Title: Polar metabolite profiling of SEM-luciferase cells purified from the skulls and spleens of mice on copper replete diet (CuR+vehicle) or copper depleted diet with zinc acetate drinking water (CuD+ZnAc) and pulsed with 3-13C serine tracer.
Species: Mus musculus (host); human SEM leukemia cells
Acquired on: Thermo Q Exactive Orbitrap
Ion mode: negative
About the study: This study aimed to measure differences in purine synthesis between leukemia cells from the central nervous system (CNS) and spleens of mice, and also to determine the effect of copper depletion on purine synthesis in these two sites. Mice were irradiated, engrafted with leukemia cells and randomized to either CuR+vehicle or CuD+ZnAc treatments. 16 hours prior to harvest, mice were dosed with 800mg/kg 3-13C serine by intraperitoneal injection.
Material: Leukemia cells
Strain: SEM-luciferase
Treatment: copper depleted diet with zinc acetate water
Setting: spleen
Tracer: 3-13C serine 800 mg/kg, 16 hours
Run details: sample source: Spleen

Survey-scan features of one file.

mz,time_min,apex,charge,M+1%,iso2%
198.015,5.46,7.8e5,-,-,-
102.020,5.48,3.1e6,-,-,-
83.014,5.48,2.1e6,-,-,-
537.010,5.48,1.4e6,-,-,-
316.041,5.48,5.8e5,-,-,-
226.019,5.48,5.5e5,-,-,-
191.039,5.48,5.4e5,-,-,-
390.038,5.50,2.5e6,-,-,-
415.010,5.50,2.4e6,-,-,-
226.997,5.50,2.1e6,-,-,-
144.002,5.50,1.8e6,-,-,-
608.975,5.50,1.1e6,-,-,-
396.998,5.50,1.1e6,-,-,-
425.005,5.50,1.0e6,-,-,-
625.952,5.50,8.1e5,-,-,-
94.981,5.50,7.0e5,-,-,-
194.011,5.50,6.7e5,-,-,-
363.998,5.52,2.6e6,-,-,-
395.009,5.52,2.6e6,-,-,-
364.053,5.52,1.5e6,-,-,-
172.026,5.52,1.1e6,-,-,-
394.909,5.52,9.2e5,-,-,-
115.004,5.54,1.1e6,-,-,-
228.008,5.54,5.8e5,-,-,-
363.038,5.54,5.8e5,-,-,-
111.020,5.54,5.1e5,-,-,-
141.985,5.54,4.8e5,-,-,-
587.997,5.56,2.0e6,-,-,-
605.004,5.56,6.9e5,-,-,-
212.076,5.56,6.6e5,-,-,-
383.049,5.58,1.4e6,-,-,-
340.205,5.58,6.2e5,-,-,-
243.991,5.58,5.4e5,-,-,-
492.933,5.58,4.8e5,-,-,-
555.023,5.59,1.5e6,-,-,-
408.048,5.59,1.1e6,-,-,-
722.164,5.59,7.2e5,-,-,-
219.015,5.59,6.8e5,-,-,-
618.958,5.59,5.4e5,-,-,-
127.004,5.61,1.8e6,-,-,-
